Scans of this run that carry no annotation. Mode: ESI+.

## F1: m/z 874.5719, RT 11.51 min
(146.9803, 5)
(158.9626, 100)
(184.9788, 3)
(226.9494, 95)
(227.9576, 5)
(228.9566, 3)
(615.4844, 6)
(627.5052, 3)
(670.6036, 45)
(671.6158, 19)
(672.6138, 5)
(706.6271, 3)
(870.6917, 4)
(871.7332, 4)

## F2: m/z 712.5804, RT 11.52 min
(264.2612, 2)
(644.3882, 2)
(644.4316, 6)
(644.5933, 100)
(645.4371, 3)
(645.5956, 45)
(646.4508, 2)
(646.5991, 13)
(647.5428, 2)
(647.5770, 3)
(709.6481, 3)
(710.6351, 2)

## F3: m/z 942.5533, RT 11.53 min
(158.9264, 2)
(158.9631, 28)
(226.8780, 3)
(226.9506, 100)
(294.9333, 11)
(670.6061, 18)
(671.6199, 7)
(672.6143, 5)

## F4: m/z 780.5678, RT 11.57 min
(135.0018, 9)
(146.9810, 4)
(644.3793, 2)
(644.5907, 100)
(645.3918, 2)
(645.4908, 5)
(645.6022, 41)
(646.6031, 12)

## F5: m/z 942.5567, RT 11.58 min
(119.0024, 2)
(146.9826, 2)
(158.9630, 45)
(226.9501, 100)
(227.9512, 9)
(291.1549, 3)
(294.9404, 18)
(295.9426, 4)
(645.6004, 3)
(670.6005, 23)
(671.5851, 7)
(671.6243, 7)
(810.5956, 3)

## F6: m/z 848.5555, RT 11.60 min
(98.0988, 3)
(158.9633, 100)
(198.1296, 4)
(200.0921, 3)
(225.1099, 7)
(226.8981, 3)
(226.9504, 85)
(248.1334, 3)
(644.4897, 4)
(644.5967, 38)
(645.5345, 3)
(645.5959, 17)
(780.5598, 5)
(782.5840, 5)

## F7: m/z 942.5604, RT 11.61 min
(158.9607, 38)
(159.9699, 3)
(226.9497, 100)
(227.9517, 6)
(294.9354, 7)
(317.1391, 2)
(670.6141, 14)
(671.6086, 6)
(672.6509, 2)

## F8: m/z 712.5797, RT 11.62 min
(644.5928, 100)
(645.4847, 3)
(645.5950, 39)
(646.6032, 10)

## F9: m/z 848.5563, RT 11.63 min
(142.9258, 3)
(158.9615, 100)
(161.0204, 4)
(181.0984, 4)
(209.0420, 4)
(225.1074, 6)
(226.9513, 72)
(229.1251, 5)
(644.4337, 5)
(644.5944, 35)
(645.5349, 8)
(645.5955, 17)
(646.6097, 5)
(721.4798, 3)

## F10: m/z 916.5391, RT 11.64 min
(134.9989, 2)
(158.9632, 41)
(226.9507, 100)
(227.9498, 4)
(293.1778, 2)
(294.9377, 6)
(299.1232, 3)
(410.2101, 2)
(644.5075, 2)
(644.5873, 10)
(645.5043, 3)
(645.5909, 9)
(646.6066, 3)
(850.6673, 3)

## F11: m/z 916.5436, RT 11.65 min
(158.9643, 35)
(226.8919, 2)
(226.9503, 100)
(227.9496, 3)
(294.9328, 13)
(351.2338, 3)
(470.2809, 2)
(644.5837, 9)
(645.5938, 5)
(852.6887, 2)
(914.7626, 3)

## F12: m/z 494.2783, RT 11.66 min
(131.0818, 5)
(134.9827, 7)
(176.0623, 5)
(492.1349, 5)
(492.1813, 7)
(492.2676, 64)
(494.2804, 100)

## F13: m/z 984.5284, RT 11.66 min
(135.0024, 3)
(158.9633, 42)
(223.0666, 4)
(226.8943, 4)
(226.9502, 100)
(227.9482, 4)
(270.9474, 4)
(270.9762, 3)
(294.9435, 5)
(299.0592, 4)
(355.0681, 4)
(362.9224, 5)
(644.5925, 11)
(645.5790, 6)

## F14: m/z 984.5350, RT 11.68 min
(158.9619, 23)
(226.9019, 8)
(226.9493, 100)
(227.9507, 4)
(270.9814, 5)
(294.9349, 12)
(295.9449, 3)
(355.0694, 3)
(356.0854, 3)
(362.8582, 3)
(362.9300, 4)
(644.5174, 3)
(644.5992, 11)
(645.5990, 6)

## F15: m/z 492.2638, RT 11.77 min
(135.0001, 14)
(161.9825, 4)
(190.0615, 4)
(200.9557, 4)
(292.2256, 4)
(357.1948, 5)
(413.2053, 4)
(466.2937, 5)
(492.2691, 100)

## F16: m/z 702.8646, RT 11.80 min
(135.0003, 4)
(158.9619, 20)
(175.0168, 3)
(176.0560, 3)
(184.0718, 12)
(226.9506, 100)
(227.9540, 4)
(294.9326, 6)
(318.1918, 3)
(333.2506, 5)
(362.9207, 10)
(430.9139, 3)
(494.3016, 4)

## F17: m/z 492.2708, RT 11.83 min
(135.0021, 29)
(158.9607, 4)
(175.0171, 5)
(324.9366, 4)
(362.0141, 3)
(492.2697, 100)

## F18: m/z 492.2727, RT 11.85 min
(158.9674, 10)
(175.0247, 5)
(176.0624, 6)
(215.1252, 4)
(222.9694, 5)
(489.3018, 5)
(492.2719, 100)

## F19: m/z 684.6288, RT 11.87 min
(135.0005, 6)
(148.1277, 7)
(149.0181, 7)
(158.9639, 7)
(226.9240, 6)
(226.9496, 9)
(228.0229, 6)
(270.9600, 6)
(276.9636, 7)
(306.0821, 6)
(343.2085, 8)
(494.2921, 6)
(601.0129, 7)
(684.6265, 100)

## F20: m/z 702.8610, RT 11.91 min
(117.9624, 4)
(158.9625, 42)
(184.0701, 11)
(226.9509, 100)
(294.9407, 12)
(298.0284, 5)
(335.2148, 3)
(335.2584, 4)
(362.9130, 12)
(430.8994, 4)
(437.2534, 4)
(495.2769, 6)
(531.4823, 3)

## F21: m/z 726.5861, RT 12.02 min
(135.0035, 18)
(226.9531, 8)
(270.9745, 10)
(542.4545, 9)
(542.4891, 8)
(658.4972, 15)
(658.6112, 100)
(659.6081, 35)
(660.5076, 9)
(660.6099, 10)
(666.4952, 7)
(685.4044, 13)
(685.4343, 17)
(686.4003, 8)

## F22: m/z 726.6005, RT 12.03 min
(135.0050, 11)
(146.9845, 7)
(158.9597, 6)
(162.0462, 8)
(226.9449, 6)
(270.9805, 8)
(542.4861, 6)
(658.4009, 6)
(658.6116, 100)
(659.6203, 39)
(660.6190, 15)
(666.4692, 6)
(685.4247, 16)
(686.4467, 11)

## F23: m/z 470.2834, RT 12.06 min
(140.9712, 5)
(200.9467, 7)
(200.9757, 5)
(214.1153, 5)
(349.9948, 5)
(397.2460, 6)
(454.3134, 5)
(468.4583, 6)
(470.2823, 100)

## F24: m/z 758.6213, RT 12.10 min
(158.9600, 7)
(184.0230, 6)
(184.0716, 100)
(216.9242, 9)
(226.9468, 31)
(620.2402, 6)
(688.6115, 20)
(689.6075, 11)
(690.4756, 5)
(690.5793, 21)
(690.6326, 77)
(691.5524, 5)
(691.6331, 23)
(692.6411, 12)

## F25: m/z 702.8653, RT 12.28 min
(158.9636, 21)
(184.0721, 74)
(185.0748, 7)
(226.8809, 2)
(226.9505, 100)
(227.9508, 4)
(294.9399, 7)
(362.9214, 10)
(430.9093, 4)

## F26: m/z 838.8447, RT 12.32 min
(146.9822, 11)
(184.0724, 19)
(207.9845, 6)
(226.9498, 100)
(294.9401, 10)
(362.9247, 34)
(430.8443, 5)
(430.9124, 20)
(652.5832, 6)
(654.5889, 9)
(654.6303, 6)
(655.5923, 6)
(778.5527, 7)
(778.6038, 8)

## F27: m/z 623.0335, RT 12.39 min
(331.9475, 15)
(351.9612, 11)
(353.9559, 10)
(373.9623, 10)
(393.9698, 24)
(413.9803, 12)
(415.9725, 19)
(455.9896, 24)
(475.9954, 33)
(477.9893, 36)
(540.0069, 100)
(541.0146, 10)
(558.0130, 27)
(623.0339, 79)

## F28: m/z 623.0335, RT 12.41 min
(289.9424, 11)
(331.9521, 13)
(351.9551, 12)
(393.9717, 20)
(413.9783, 21)
(415.9709, 13)
(455.9878, 28)
(457.9834, 8)
(475.9918, 25)
(477.9914, 39)
(540.0035, 100)
(541.0098, 14)
(558.0157, 30)
(623.0341, 77)

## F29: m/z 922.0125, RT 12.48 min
(104.0866, 5)
(177.0251, 5)
(184.0721, 4)
(301.1373, 12)
(303.1525, 4)
(387.0484, 4)
(621.9988, 4)
(628.6889, 4)
(644.0120, 5)
(759.5394, 5)
(799.2434, 5)
(922.0158, 100)

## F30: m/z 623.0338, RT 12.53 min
(204.9747, 6)
(331.9508, 10)
(351.9616, 12)
(393.9711, 17)
(413.9776, 18)
(415.9728, 17)
(455.9860, 19)
(457.9841, 6)
(475.9980, 19)
(477.9877, 38)
(540.0072, 100)
(541.0146, 11)
(558.0182, 31)
(623.0345, 84)

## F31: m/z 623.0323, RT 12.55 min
(289.9434, 7)
(331.9552, 14)
(351.9615, 10)
(393.9699, 20)
(413.9774, 12)
(415.9675, 10)
(455.9880, 21)
(457.9868, 6)
(475.9945, 24)
(477.9880, 43)
(540.0058, 100)
(541.0110, 15)
(558.0188, 33)
(623.0354, 95)

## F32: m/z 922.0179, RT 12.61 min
(159.0687, 2)
(300.1157, 2)
(301.1401, 8)
(302.1449, 3)
(325.0089, 2)
(368.9342, 2)
(621.9823, 2)
(622.0373, 3)
(656.7880, 2)
(711.9794, 2)
(718.7474, 2)
(783.8035, 3)
(790.0015, 5)
(922.0099, 100)

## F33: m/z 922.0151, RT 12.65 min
(140.0760, 2)
(193.0112, 2)
(301.1419, 8)
(303.1409, 2)
(471.3965, 2)
(551.3979, 2)
(622.0327, 5)
(638.8078, 2)
(668.8000, 3)
(677.9989, 2)
(762.1725, 2)
(789.9980, 3)
(922.0110, 100)

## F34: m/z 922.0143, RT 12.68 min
(132.9880, 2)
(153.0075, 2)
(301.1338, 4)
(302.1414, 3)
(363.0343, 2)
(622.0339, 4)
(635.7538, 2)
(644.0214, 2)
(648.7127, 2)
(677.9848, 3)
(789.9543, 4)
(790.0134, 3)
(892.4406, 2)
(922.0148, 100)

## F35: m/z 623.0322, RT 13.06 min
(289.9405, 7)
(331.9506, 12)
(351.9597, 8)
(373.9654, 6)
(393.9688, 23)
(413.9760, 17)
(415.9738, 13)
(455.9864, 23)
(475.9933, 24)
(477.9882, 43)
(540.0068, 100)
(541.0097, 14)
(558.0177, 36)
(623.0320, 91)

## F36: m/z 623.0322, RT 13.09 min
(289.9434, 8)
(291.9388, 6)
(331.9532, 12)
(351.9565, 8)
(393.9694, 23)
(413.9778, 17)
(415.9727, 17)
(455.9893, 19)
(475.9912, 26)
(477.9885, 40)
(540.0061, 100)
(541.0048, 12)
(558.0178, 36)
(623.0328, 94)

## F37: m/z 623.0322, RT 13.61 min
(289.9453, 9)
(331.9529, 13)
(351.9605, 9)
(393.9704, 28)
(413.9790, 16)
(415.9723, 15)
(455.9854, 20)
(457.9836, 8)
(475.9938, 27)
(477.9892, 42)
(540.0053, 100)
(541.0115, 12)
(558.0172, 37)
(623.0319, 99)

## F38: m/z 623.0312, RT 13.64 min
(289.9414, 6)
(331.9515, 12)
(351.9603, 11)
(393.9690, 21)
(413.9764, 18)
(415.9686, 14)
(455.9871, 20)
(457.9848, 7)
(475.9929, 24)
(477.9897, 44)
(540.0062, 100)
(541.0106, 12)
(558.0169, 34)
(623.0313, 94)

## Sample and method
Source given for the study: animalia
MS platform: maXis
Preparation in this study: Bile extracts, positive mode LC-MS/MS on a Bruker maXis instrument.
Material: bile
Method: positive mode LC-MS/MS, maXis
Study: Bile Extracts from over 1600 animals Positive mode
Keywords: Bile Acids, Animals, Bile Salts
MassIVE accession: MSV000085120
